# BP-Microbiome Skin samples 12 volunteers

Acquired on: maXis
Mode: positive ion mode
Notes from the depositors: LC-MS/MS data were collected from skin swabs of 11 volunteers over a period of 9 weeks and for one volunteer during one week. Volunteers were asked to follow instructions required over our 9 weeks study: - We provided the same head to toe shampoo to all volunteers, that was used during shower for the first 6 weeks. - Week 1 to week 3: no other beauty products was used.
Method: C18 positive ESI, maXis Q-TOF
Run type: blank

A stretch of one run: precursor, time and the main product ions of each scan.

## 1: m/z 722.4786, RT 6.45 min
- ++++ [over 60%]: 133.0847 247.2071 291.2359 722.4749
- +++ [25 to 60%]: 97.1021 229.2003 365.1336 539.2985 713.9691 719.4171

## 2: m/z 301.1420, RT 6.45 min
- ++++ [over 60%]: 301.1449
- +++ [25 to 60%]: 231.9293
- ++ [5 to 25%]: 111.0491 121.0243 163.1565 167.1137 169.0520 169.1605 209.1561 285.2732

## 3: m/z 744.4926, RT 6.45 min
- ++++ [over 60%]: 744.4924
- +++ [25 to 60%]: 133.0880 735.9645
- ++ [5 to 25%]: 89.0604 144.0770 147.0846 227.1266 472.6842 476.2135 742.4425

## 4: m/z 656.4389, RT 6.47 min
- ++++ [over 60%]: 656.4339
- +++ [25 to 60%]: 133.0870 647.9196
- ++ [5 to 25%]: 149.1011 232.1402 247.2095 648.4355 649.4318 651.3413 651.3920

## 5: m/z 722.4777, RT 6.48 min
- ++++ [over 60%]: 133.0840 722.4750
- +++ [25 to 60%]: 177.1167 178.1218 189.1173 245.1422 247.2034 291.2343 340.2401 713.9472

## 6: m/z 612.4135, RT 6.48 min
- ++++ [over 60%]: 133.0902 247.2048 603.8967 612.4126
- +++ [25 to 60%]: 165.0895 337.1052 540.8405 595.3467 604.4089 606.3719

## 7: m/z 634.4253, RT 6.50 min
- ++++ [over 60%]: 634.4238
- +++ [25 to 60%]: 184.0852 291.2310 626.4164 628.3877 628.8826
- ++ [5 to 25%]: 89.0607 109.0615 207.1425 273.7409

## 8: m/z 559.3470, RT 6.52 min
- ++++ [over 60%]: 125.0996 227.1295 371.2432 397.2231
- +++ [25 to 60%]: 245.1371 295.2380 372.2392 415.2320 447.2785 556.4384

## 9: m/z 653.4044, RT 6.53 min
- ++++ [over 60%]: 184.0734 653.3997
- ++ [5 to 25%]: 131.0664 140.0696 195.1494 195.1800 357.7014 440.8145 465.2963 651.4200

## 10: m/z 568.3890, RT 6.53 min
- ++++ [over 60%]: 89.0593 133.0853 247.2083 559.8694 560.3806 562.8843 568.3865
- +++ [25 to 60%]: 227.1245 248.1782 340.8419

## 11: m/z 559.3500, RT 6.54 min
- ++++ [over 60%]: 163.0751 227.1268 371.2412 397.2177 415.2251 541.3338
- +++ [25 to 60%]: 107.0836 125.0961 372.2486 556.4520

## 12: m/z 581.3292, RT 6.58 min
- ++++ [over 60%]: 581.3350
- +++ [25 to 60%]: 95.0858 128.9377 177.1130 217.1519 226.2240 270.1442 565.1641 578.3364 579.3552

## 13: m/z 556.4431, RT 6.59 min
- ++++ [over 60%]: 89.0603 107.0876 121.0658 229.1579 353.9059 371.2442 540.4229 548.7620 553.3682 556.4396

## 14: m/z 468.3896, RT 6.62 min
- ++++ [over 60%]: 468.3940
- +++ [25 to 60%]: 165.0971 246.1247 320.1458 329.2736 337.1594 381.3426 414.1773 451.3597 452.3210

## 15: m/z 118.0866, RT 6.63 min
- ++++ [over 60%]: 118.0871
- ++ [5 to 25%]: 98.3431

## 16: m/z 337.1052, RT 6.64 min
- ++++ [over 60%]: 101.0607 337.1071
- +++ [25 to 60%]: 151.1216 173.1346 203.0003 219.1136 280.1560 291.2345 296.1918 319.2873

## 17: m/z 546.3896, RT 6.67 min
- ++++ [over 60%]: 89.0629 119.0878 165.0869 184.1229 204.1490 212.1366 269.1292 413.2797 516.3167 527.7769

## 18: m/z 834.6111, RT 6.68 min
- ++++ [over 60%]: 834.6115
- +++ [25 to 60%]: 133.0893 140.0690 199.1044 263.1678 493.1284 795.3683 807.9928 817.5862 832.4937

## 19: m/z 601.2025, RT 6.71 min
- ++++ [over 60%]: 601.2078
- +++ [25 to 60%]: 233.0762 381.0999 415.3309
- ++ [5 to 25%]: 139.0783 149.0609 151.0774 199.1296 263.1968 287.2377

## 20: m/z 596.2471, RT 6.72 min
- ++++ [over 60%]: 149.0593 163.0779
- +++ [25 to 60%]: 105.0334 140.0695 193.0885
- ++ [5 to 25%]: 150.0618 187.1511 221.1279 341.2216 593.4103

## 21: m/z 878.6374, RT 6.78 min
- ++++ [over 60%]: 878.6415
- +++ [25 to 60%]: 89.0595 191.1047 219.0018 280.2093 437.3236 441.2696 503.2639 841.4940 848.8245

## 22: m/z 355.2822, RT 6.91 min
- ++++ [over 60%]: 355.2827
- ++ [5 to 25%]: 113.1329 195.1772 203.1448 217.0555 309.1788 313.2366 332.3111 337.2727 353.2596

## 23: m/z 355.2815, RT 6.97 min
- ++++ [over 60%]: 355.2825
- ++ [5 to 25%]: 89.0397 151.1521 263.1195 293.2257 333.2973 336.2400 336.2874 338.1822 339.2506

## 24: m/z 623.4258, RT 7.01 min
- ++++ [over 60%]: 623.4276
- +++ [25 to 60%]: 93.0708 215.1411 347.2394 419.3193 610.1351 620.4359 621.3234 621.4329
- ++ [5 to 25%]: 174.1037

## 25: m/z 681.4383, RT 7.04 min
- ++++ [over 60%]: 202.1371 511.3457 637.3271 679.4440
- +++ [25 to 60%]: 227.1206 311.2163 387.2858 508.3022 519.3383 661.4492

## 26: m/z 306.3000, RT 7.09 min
- ++++ [over 60%]: 89.0585 107.0692 132.9691 153.0019 169.0699 174.0198 200.1719 209.1129 236.8782 289.2695

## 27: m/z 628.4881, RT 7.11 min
- ++++ [over 60%]: 127.1494 135.1166 156.1508 177.1282 309.1926 315.2275 395.3632 409.3323 413.3763 414.3772

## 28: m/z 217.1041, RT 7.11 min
- ++++ [over 60%]: 199.1662 217.1075
- +++ [25 to 60%]: 194.9605 213.1425

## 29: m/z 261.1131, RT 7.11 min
- ++++ [over 60%]: 261.1091
- +++ [25 to 60%]: 225.1371 243.2295
- ++ [5 to 25%]: 131.0640 188.1234

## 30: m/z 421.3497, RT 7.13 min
- ++++ [over 60%]: 89.0586 239.1486
- +++ [25 to 60%]: 95.1033 153.1175 175.1047 181.0070 181.9497 240.1539 258.1833 273.0440

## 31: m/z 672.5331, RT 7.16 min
- ++++ [over 60%]: 107.0856 141.1280 245.1961 267.2051 358.7284 383.2161 401.2239 454.3317 655.4523 670.4658

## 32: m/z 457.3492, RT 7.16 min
- ++++ [over 60%]: 457.3428
- +++ [25 to 60%]: 123.1153 137.1346 176.0609 355.2238
- ++ [5 to 25%]: 97.1049 153.0953 219.1694 272.2102 313.2364

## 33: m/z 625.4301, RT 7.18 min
- ++++ [over 60%]: 163.0764 355.2876 450.3022 625.4226
- +++ [25 to 60%]: 191.1458 192.8096 303.2126 369.1198 427.3587 623.4198

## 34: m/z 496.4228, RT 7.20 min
- ++++ [over 60%]: 480.3961
- +++ [25 to 60%]: 157.0839 185.1306 185.1630 220.1212 285.8347 326.2109 445.3087 482.2891 493.3525

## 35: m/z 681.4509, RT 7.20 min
- ++++ [over 60%]: 217.1405 679.4401 681.4556
- +++ [25 to 60%]: 83.0454 240.1082 293.2192 422.2518 449.3411 600.8262 663.4116

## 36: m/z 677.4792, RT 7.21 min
- ++++ [over 60%]: 123.0470 131.0853 165.0998 167.1137 179.0810 413.4455 436.3595 451.3493 675.4264 677.4864

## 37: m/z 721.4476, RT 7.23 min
- ++++ [over 60%]: 718.4495 719.3702
- +++ [25 to 60%]: 201.1604 206.0851 257.2449 307.1649 503.2859 533.6712 717.4391 719.4506

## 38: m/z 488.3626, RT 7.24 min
- ++++ [over 60%]: 488.3578
- +++ [25 to 60%]: 107.0836 153.0535 195.1049 233.0841 241.9352 247.1738 341.2383 411.2412 470.3752

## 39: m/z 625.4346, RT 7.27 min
- ++++ [over 60%]: 163.0752 207.0996 606.3943 622.0771 623.4763
- +++ [25 to 60%]: 191.1431 275.1769 341.2347 407.2878 623.3553

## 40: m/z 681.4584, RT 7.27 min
- ++++ [over 60%]: 679.4321
- +++ [25 to 60%]: 137.0997 140.0720 219.1018 227.1777 251.0931 283.1487 317.2180 327.2746 390.1710

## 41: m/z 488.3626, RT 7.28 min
- ++++ [over 60%]: 97.1030 124.1167 140.0837 211.1389 253.0975 303.1608 318.7992 355.3252 470.3142 488.3636

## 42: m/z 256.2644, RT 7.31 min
- ++++ [over 60%]: 256.2664
- +++ [25 to 60%]: 85.1026 95.0878 117.0937 163.0726 189.9795 237.1446 238.0148 238.1314 251.0648

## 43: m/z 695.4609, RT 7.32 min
- ++++ [over 60%]: 133.1021 177.1203 227.1312 241.1567 414.2300 507.3644 677.4739 678.4554 692.4364 693.4565

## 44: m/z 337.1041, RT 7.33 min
- ++++ [over 60%]: 337.1062
- +++ [25 to 60%]: 135.1212 162.1422 169.1630 219.0282 244.1264 335.2202
- ++ [5 to 25%]: 128.1084 162.9076 335.2602

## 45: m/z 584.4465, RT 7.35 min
- ++++ [over 60%]: 117.0700 163.0269 177.1123 197.1150 201.1689 251.1687 291.1665 410.3587 498.2898 564.3439

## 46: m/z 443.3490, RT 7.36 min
- ++++ [over 60%]: 443.3506
- +++ [25 to 60%]: 101.0986 125.1376 175.0967 271.2631 355.2014 380.3532 407.3558 425.3358 426.8969

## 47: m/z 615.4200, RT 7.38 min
- ++++ [over 60%]: 615.4208
- +++ [25 to 60%]: 397.3784
- ++ [5 to 25%]: 132.0902 141.0501 161.1387 191.1815 211.1012 235.1373 259.1744 496.3877

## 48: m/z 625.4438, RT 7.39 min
- ++++ [over 60%]: 623.4238
- +++ [25 to 60%]: 156.1061 325.2456 347.2617 419.3324 441.2567 575.4288 622.4389 623.4620 625.4446

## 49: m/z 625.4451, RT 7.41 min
- ++++ [over 60%]: 280.2157 419.3234 438.3459 622.0240 623.3704 625.4401
- +++ [25 to 60%]: 261.1593 377.3272 561.4463 609.3987

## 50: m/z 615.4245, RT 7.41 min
- ++++ [over 60%]: 615.4268
- +++ [25 to 60%]: 141.0571
- ++ [5 to 25%]: 89.0547 151.1142 255.1256 337.1046 401.2796 439.3086 449.3240 470.3053

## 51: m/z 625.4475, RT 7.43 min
- ++++ [over 60%]: 437.3407 625.4383
- +++ [25 to 60%]: 90.0651 132.0857 161.0934 241.1557 270.1576 350.2654 411.3665 623.4281

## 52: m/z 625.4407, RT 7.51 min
- ++++ [over 60%]: 141.0689 191.0771 197.1344 203.0625 203.1276 301.1356 328.9525 438.3008 439.1961 588.4203

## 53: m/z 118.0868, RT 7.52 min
- ++++ [over 60%]: 118.0871
- + [up to 5%]: 74.9377

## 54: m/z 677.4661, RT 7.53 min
- ++++ [over 60%]: 453.3913
- +++ [25 to 60%]: 149.1314 175.9738 192.1751 216.9236 228.0819 376.3160 463.4708 519.3430 675.4460

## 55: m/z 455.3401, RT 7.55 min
- ++++ [over 60%]: 455.3354
- +++ [25 to 60%]: 95.0878 121.0702 127.1113 195.1382 217.1960 251.2127 295.2549 327.2780 397.3308

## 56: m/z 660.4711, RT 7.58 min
- ++++ [over 60%]: 121.0658 163.1208 166.1922 188.1070 323.2051 645.4233
- +++ [25 to 60%]: 117.0679 121.1030 215.1791 565.8689

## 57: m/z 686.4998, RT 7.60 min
- ++++ [over 60%]: 187.0859 393.3541 686.4998
- +++ [25 to 60%]: 201.1631 203.0539 205.1158 228.1179 263.1743 293.1678 468.7285

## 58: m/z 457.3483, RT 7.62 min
- ++++ [over 60%]: 457.3502
- +++ [25 to 60%]: 93.0689 105.0667 129.0575 149.1460 191.1430 217.1901 313.2786 423.3307 450.2220

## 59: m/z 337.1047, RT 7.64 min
- ++++ [over 60%]: 337.1009
- +++ [25 to 60%]: 177.0118 189.0025 254.8336 277.2121 319.2891
- ++ [5 to 25%]: 111.0763 291.3632 304.1931

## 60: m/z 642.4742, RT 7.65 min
- ++++ [over 60%]: 642.4725
- +++ [25 to 60%]: 108.0858 137.1337 171.0845 185.1305 187.0995 265.0710 417.3189 605.3958 640.4554

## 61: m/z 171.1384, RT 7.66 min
- ++++ [over 60%]: 171.1383
- +++ [25 to 60%]: 116.9710 133.9324 134.0349 154.9655
- ++ [5 to 25%]: 148.9712

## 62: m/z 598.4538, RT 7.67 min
- ++++ [over 60%]: 111.0448 191.0083 234.9959 262.9953 315.0981 384.9653 466.2698 489.1852 579.3267 598.4526

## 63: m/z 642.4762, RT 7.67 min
- ++++ [over 60%]: 111.1160 155.1462 163.1436 167.1058 197.1250 201.1688 225.1280 309.1890 522.3147 639.3815

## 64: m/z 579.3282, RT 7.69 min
- ++++ [over 60%]: 180.9916 235.0001 262.9952 579.3264
- +++ [25 to 60%]: 188.9986 216.9904 244.9813 319.0546 505.2505 577.4497

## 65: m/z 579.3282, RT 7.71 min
- ++++ [over 60%]: 180.9918 235.0045 262.9935 579.3282
- +++ [25 to 60%]: 191.0112 199.0014 207.0032 244.9850 375.1201 449.1958

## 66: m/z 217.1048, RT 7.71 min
- ++++ [over 60%]: 217.1058
- +++ [25 to 60%]: 80.9481 151.9389 215.1412
- ++ [5 to 25%]: 154.1080 163.1919

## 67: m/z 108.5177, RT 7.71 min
- ++++ [over 60%]: 98.0141
- +++ [25 to 60%]: 88.0389 98.8919

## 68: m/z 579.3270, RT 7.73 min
- ++++ [over 60%]: 262.9953
- +++ [25 to 60%]: 180.9902 235.0006 319.0544 523.2682 577.4068
- ++ [5 to 25%]: 191.0221 244.9825 267.1189 579.3329

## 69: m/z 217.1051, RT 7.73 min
- ++++ [over 60%]: 217.1050
- +++ [25 to 60%]: 87.0493 175.9606 176.1479
- ++ [5 to 25%]: 146.1120

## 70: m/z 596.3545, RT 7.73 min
- ++++ [over 60%]: 180.9907 262.9926 579.3376 579.3985
- +++ [25 to 60%]: 204.9963 227.1730 244.9906 346.1955 449.2565 594.4366

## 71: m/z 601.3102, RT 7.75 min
- ++++ [over 60%]: 601.3096
- ++ [5 to 25%]: 179.0782 259.0338 316.1034 317.2036 397.3109 527.2382 529.3627 582.3452 598.6223

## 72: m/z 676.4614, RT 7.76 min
- ++++ [over 60%]: 161.1337 167.1059 203.1815 206.2078 211.0954 225.2235 285.2264 315.8631 441.3987 639.4671

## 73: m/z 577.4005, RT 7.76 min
- ++++ [over 60%]: 174.9126 180.9933 184.8898 187.1539 219.0145 244.9813 405.2359 411.3620 543.8042 575.3974

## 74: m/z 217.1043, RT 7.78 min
- ++++ [over 60%]: 217.1063
- +++ [25 to 60%]: 75.9323 91.0419 172.0949
- ++ [5 to 25%]: 176.9801

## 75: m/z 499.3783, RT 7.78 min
- ++++ [over 60%]: 121.1030 189.1652 191.1833 249.1782 497.2837
- +++ [25 to 60%]: 99.0481 133.1113 159.1011 189.1851 446.2236

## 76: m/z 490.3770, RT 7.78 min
- ++++ [over 60%]: 217.1089 455.3319
- +++ [25 to 60%]: 143.0681 167.0443 169.1217 228.1330 231.2212 331.2752 358.8000 487.3345

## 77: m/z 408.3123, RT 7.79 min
- ++++ [over 60%]: 250.1757
- +++ [25 to 60%]: 93.0689 112.0464 129.0485 149.0586 196.1254 251.1907 362.2956 372.2777 406.3213

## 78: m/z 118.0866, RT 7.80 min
- ++++ [over 60%]: 118.0878
- ++ [5 to 25%]: 108.7959

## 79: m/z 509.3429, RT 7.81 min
- ++++ [over 60%]: 509.3500
- +++ [25 to 60%]: 109.1030 163.1488 222.1521 313.2716 506.3457 507.3473
- ++ [5 to 25%]: 141.0902 307.2103 471.2313

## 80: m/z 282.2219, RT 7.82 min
- ++++ [over 60%]: 282.2209
- ++ [5 to 25%]: 101.0625 163.0852 171.1130 211.1359 219.1399 245.2209 264.8573 265.2522 276.1901

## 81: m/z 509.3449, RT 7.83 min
- ++++ [over 60%]: 509.3454
- +++ [25 to 60%]: 149.0949 475.3717 507.3572
- ++ [5 to 25%]: 119.0855 151.0799 197.0802 198.0790 206.1107 311.1707

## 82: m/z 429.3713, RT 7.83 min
- ++++ [over 60%]: 393.3551 411.3613 427.3038
- +++ [25 to 60%]: 97.0970 108.0898 135.0795 149.1386 197.1344 213.1715 299.2376

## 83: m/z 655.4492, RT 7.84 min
- ++++ [over 60%]: 655.4537
- +++ [25 to 60%]: 653.4881
- ++ [5 to 25%]: 140.0723 239.1847 243.1333 277.1523 420.3294 435.3493 451.3784 584.3666

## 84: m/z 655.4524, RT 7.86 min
- ++++ [over 60%]: 655.4548
- ++ [5 to 25%]: 114.0884 119.0899 140.0672 189.1609 209.0848 265.1194 511.3521 606.4428 653.4392

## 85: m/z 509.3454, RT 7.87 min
- ++++ [over 60%]: 509.3448
- ++ [5 to 25%]: 139.1112 155.1066 171.1208 194.1285 197.0786 253.1068 255.1128 490.3730 507.3666

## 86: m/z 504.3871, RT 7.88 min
- ++++ [over 60%]: 313.2735 469.3540
- +++ [25 to 60%]: 157.0851 187.1484 470.3544 501.3563
- ++ [5 to 25%]: 213.1111 214.1319 227.1370 437.1942

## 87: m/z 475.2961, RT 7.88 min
- ++++ [over 60%]: 251.0492 307.1085 419.2330 420.2262
- +++ [25 to 60%]: 203.1332 245.1586 313.2737 363.1673 364.1731 439.3376

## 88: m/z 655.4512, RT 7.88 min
- ++++ [over 60%]: 655.4562
- +++ [25 to 60%]: 127.1493 207.1481 315.2803 402.2398 653.4479
- ++ [5 to 25%]: 133.0860 137.0972 255.2335 321.1353

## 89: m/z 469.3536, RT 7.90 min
- ++++ [over 60%]: 469.3516
- +++ [25 to 60%]: 157.0912 215.1936 239.2357
- ++ [5 to 25%]: 95.0471 139.0797 175.0926 235.9428 259.7988 433.2997

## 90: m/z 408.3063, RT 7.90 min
- ++++ [over 60%]: 220.1672 245.1992 250.1789
- +++ [25 to 60%]: 147.1183 150.0919 195.1326 264.1557 288.1584 295.0977 405.2119

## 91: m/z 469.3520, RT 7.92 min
- ++++ [over 60%]: 469.3529
- ++ [5 to 25%]: 95.0839 107.0856 111.0821 129.0936 196.1086 213.1106 217.1492 323.2802 401.2996

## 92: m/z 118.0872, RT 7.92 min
- ++++ [over 60%]: 118.0872
- ++ [5 to 25%]: 98.5344 112.4108 113.7045

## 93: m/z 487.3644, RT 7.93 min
- ++++ [over 60%]: 213.1126 469.3549
- +++ [25 to 60%]: 231.1256 313.2739 467.3696 470.3529
- ++ [5 to 25%]: 151.0775 171.0221 267.2733 280.9084

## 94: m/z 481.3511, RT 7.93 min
- ++++ [over 60%]: 481.3490
- +++ [25 to 60%]: 77.9007 95.0626 97.0637 99.0442 125.0575 127.0396 167.0391 209.1129 431.3529

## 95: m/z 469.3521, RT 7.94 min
- ++++ [over 60%]: 469.3471
- +++ [25 to 60%]: 95.0839 139.0741 157.0877 160.0931 177.0197 201.1490 451.3318
- ++ [5 to 25%]: 142.1074 329.2230

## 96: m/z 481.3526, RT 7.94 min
- ++++ [over 60%]: 481.3482
- +++ [25 to 60%]: 112.0843 177.1281 231.1576 239.2339 293.2121 367.2923 423.3224 465.3516 479.3244

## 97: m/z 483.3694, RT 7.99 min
- ++++ [over 60%]: 483.3689
- +++ [25 to 60%]: 126.1045 206.0878 227.1264 239.2390 279.9926 423.3304 452.8112 481.3643
- ++ [5 to 25%]: 240.2526

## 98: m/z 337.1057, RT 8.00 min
- ++++ [over 60%]: 337.1068
- ++ [5 to 25%]: 175.1518 256.0599 319.8859 320.2665
- + [up to 5%]: 124.9663

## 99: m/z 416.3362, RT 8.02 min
- ++++ [over 60%]: 125.0595 381.2973
- +++ [25 to 60%]: 123.1197 126.0620 143.0708 239.2339 351.3264 383.3228 399.3138 416.3414

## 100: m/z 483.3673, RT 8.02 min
- ++++ [over 60%]: 483.3633
- +++ [25 to 60%]: 97.1029 123.0822 125.0597 135.1119 190.1219 333.1957 422.3863 466.3729 481.3497
